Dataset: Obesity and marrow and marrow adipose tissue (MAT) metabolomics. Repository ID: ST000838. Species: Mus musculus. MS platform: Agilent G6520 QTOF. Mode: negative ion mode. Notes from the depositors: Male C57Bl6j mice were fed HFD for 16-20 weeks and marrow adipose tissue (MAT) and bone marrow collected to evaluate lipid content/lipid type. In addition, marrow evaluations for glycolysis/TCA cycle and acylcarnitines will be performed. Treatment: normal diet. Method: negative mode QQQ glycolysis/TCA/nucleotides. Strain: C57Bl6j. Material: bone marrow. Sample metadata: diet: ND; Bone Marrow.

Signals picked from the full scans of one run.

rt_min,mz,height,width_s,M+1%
9.30,550.949,1.1e3,4,-
9.30,866.651,1.1e3,15,-
9.30,953.591,1.1e3,9,-
9.30,195.053,1.0e3,8,-
9.32,568.736,1.4e3,20,-
9.32,732.686,1.2e3,27,-
9.32,452.898,1.2e3,44,-
9.32,954.608,1.1e3,20,-
9.32,759.678,1.1e3,25,75
9.32,550.780,1.0e3,39,-
9.34,173.105,4.5e3,123,-
9.34,444.818,1.2e3,18,-
9.34,902.619,1.2e3,7,-
9.34,494.903,1.2e3,13,-
9.34,736.669,1.1e3,47,-
9.35,624.749,1.9e3,21,-
9.35,231.066,1.4e3,9,-
9.35,322.887,1.3e3,41,-
9.37,1154.550,1.4e3,20,-
9.37,470.856,1.2e3,26,-
9.37,950.601,1.2e3,6,-
9.39,982.617,1.2e3,38,-
9.39,402.980,1.1e3,30,-
9.39,1056.569,1.1e3,30,-
9.40,886.638,1.4e3,24,-
9.40,566.765,1.4e3,24,-
9.44,510.774,2.1e3,118,-
9.44,568.740,1.4e3,13,-
9.44,864.684,1.3e3,19,-
9.44,419.063,1.2e3,45,-
9.44,364.894,1.2e3,31,-
9.44,564.865,1.1e3,6,-
9.44,888.631,1.1e3,9,-
9.45,828.660,1.6e3,7,-
9.45,874.669,1.5e3,54,-
9.45,638.784,1.2e3,8,-
9.47,362.980,1.4e3,37,-
9.47,900.613,1.3e3,25,-
9.47,444.820,1.3e3,33,-
9.47,1156.528,1.2e3,41,-
9.47,707.691,1.0e3,27,-
9.47,322.969,1.0e3,7,-
9.49,738.669,1.2e3,5,-
9.49,812.666,1.2e3,27,-
9.50,460.815,1.6e3,23,-
9.50,932.633,1.3e3,28,-
9.50,954.591,1.1e3,14,-
9.52,674.699,1.4e3,31,-
9.52,574.817,1.3e3,12,-
9.54,616.743,1.8e3,49,-
9.54,520.739,1.1e3,10,-
9.54,484.894,1.1e3,25,-
9.55,740.666,2.0e3,11,-
9.55,632.714,1.3e3,14,-
9.55,778.693,1.2e3,36,-
9.55,942.622,1.0e3,12,-
9.57,624.748,1.5e3,13,-
9.57,558.785,1.5e3,7,-
9.57,606.782,1.3e3,13,-
9.57,904.595,1.3e3,19,-
9.57,195.056,1.2e3,15,-
9.57,813.668,1.1e3,7,-
9.59,195.052,1.1e3,9,-
9.59,676.700,1.0e3,31,-
9.60,950.608,1.2e3,23,-
9.60,574.904,1.0e3,17,-
9.62,526.744,1.8e3,93,-
9.62,934.625,1.2e3,25,-
9.64,846.637,1.6e3,48,-
9.64,412.901,1.5e3,15,-
9.64,566.780,1.1e3,10,-
9.65,462.259,2.4e3,10,-
9.67,461.253,2.2e3,9,53
9.67,634.706,1.7e3,62,-
9.67,280.976,1.4e3,48,-
9.67,876.660,1.0e3,6,-
9.69,263.014,2.4e3,17,-
9.69,632.705,1.4e3,24,-
9.69,824.706,1.2e3,17,-
9.70,198.968,1.4e3,39,-
9.70,586.696,1.3e3,10,-
9.70,840.649,1.1e3,8,-
9.70,742.666,1.0e3,12,-
9.72,381.086,2.2e3,10,-
9.73,192.990,1.5e3,9,-
9.73,674.701,1.4e3,21,-
9.73,205.084,1.3e3,26,-
9.73,480.733,1.1e3,51,-
9.73,712.740,1.1e3,11,-
9.75,584.703,1.1e3,44,-
9.75,578.730,1.0e3,15,-
9.77,420.776,1.3e3,60,-
9.77,588.698,1.1e3,34,-
9.77,364.890,1.1e3,9,-
9.78,174.041,2.7e3,21,-
9.78,568.733,1.8e3,16,-
9.78,402.890,1.7e3,70,-
9.78,740.672,1.5e3,30,-
9.82,626.699,1.2e3,11,-
9.82,672.727,1.1e3,24,-
9.82,294.114,1.1e3,11,-
9.83,165.040,3.2e3,7,-
9.83,419.063,1.3e3,27,-
9.83,828.672,1.1e3,30,-
9.85,145.015,3.1e3,11,-
9.85,730.717,1.4e3,10,-
9.85,768.702,1.4e3,12,-
9.85,904.602,1.1e3,25,-
9.87,175.045,5.0e3,126,-
9.87,143.004,1.5e3,6,-
9.87,568.738,1.5e3,13,-
9.88,824.725,1.5e3,27,-
9.88,231.064,1.4e3,80,-
9.88,614.755,1.3e3,10,-
9.88,131.083,1.2e3,71,-
9.88,498.901,1.2e3,11,-
9.90,622.760,2.2e3,48,-
9.90,780.675,1.1e3,11,-
9.92,518.785,2.2e3,47,-
9.92,768.713,1.6e3,34,-
9.92,816.712,1.5e3,28,-
9.93,776.726,1.5e3,26,-
9.93,894.644,1.3e3,10,-
9.93,1154.572,1.2e3,7,-
9.93,882.695,1.2e3,10,-
9.95,816.720,1.7e3,9,-
9.95,438.082,1.1e3,40,-
9.97,346.849,2.2e3,127,-
9.97,836.675,1.6e3,52,-
9.97,950.627,1.0e3,16,-
9.98,697.493,3.3e3,13,41
9.98,718.765,1.4e3,20,-
10.00,952.615,1.2e3,12,-
10.02,604.788,2.3e3,38,-
10.02,436.081,1.6e3,61,-
10.02,482.874,1.6e3,35,-
10.02,460.809,1.4e3,9,-
10.02,179.057,1.4e3,11,-
10.02,670.762,1.3e3,86,-
10.02,468.858,1.2e3,20,-
10.02,334.128,1.0e3,32,-
10.03,415.186,2.6e3,15,-
10.03,770.710,1.2e3,17,-
10.03,980.637,1.1e3,20,-
10.05,263.054,1.1e3,6,-
10.07,452.814,2.3e3,124,-
10.07,546.827,1.7e3,29,-
10.07,634.703,1.5e3,26,-
10.07,566.772,1.3e3,16,-
10.08,712.749,1.0e3,16,-
10.10,416.904,1.8e3,14,-
10.10,191.069,1.3e3,20,-
10.12,556.783,2.7e3,102,-
10.12,664.753,1.2e3,8,-
10.13,458.907,1.5e3,10,-
10.13,516.861,1.2e3,12,-
10.18,336.063,3.5e3,13,-
10.18,325.041,1.9e3,5,-
10.20,683.478,1.2e3,16,-
10.22,392.933,2.2e3,7,-
10.22,540.831,1.3e3,7,-
10.27,227.203,2.4e3,21,-
10.27,131.047,2.3e3,5,-
10.27,455.093,1.9e3,3,-
10.27,678.722,1.8e3,6,-
10.27,104.036,1.4e3,7,-
10.27,112.989,1.3e3,15,-
10.27,174.030,1.2e3,4,-
10.28,152.885,3.5e3,5,-
10.28,180.068,3.5e3,4,-
10.28,150.888,3.4e3,4,-
10.28,250.837,2.5e3,10,-
10.28,114.057,2.3e3,11,-
10.28,118.052,2.1e3,7,-
10.28,87.010,2.0e3,9,-
10.28,223.021,1.9e3,50,-
10.28,248.839,1.7e3,9,-
10.28,131.087,1.6e3,6,-
10.28,252.834,1.4e3,9,-
10.28,280.981,1.3e3,28,-
10.28,320.972,1.3e3,15,-
10.28,129.024,1.1e3,22,-
10.28,96.923,1.1e3,116,-
10.30,226.998,4.1e3,16,-
10.30,263.012,1.4e3,18,-
10.30,314.814,1.2e3,10,-
10.30,414.763,1.1e3,11,-
10.30,263.056,1.1e3,12,-
10.30,280.976,1.0e3,18,-
10.32,228.994,2.0e3,6,-
10.33,177.032,1.1e3,9,-
10.33,306.938,1.1e3,25,-
10.35,325.044,4.8e3,14,-
10.35,108.021,4.2e3,18,-
10.35,99.008,2.3e3,32,-
10.35,210.986,2.0e3,17,-
10.35,255.016,1.9e3,22,-
10.35,213.003,1.6e3,10,-
10.35,334.229,1.4e3,7,60
10.35,570.739,1.2e3,36,-
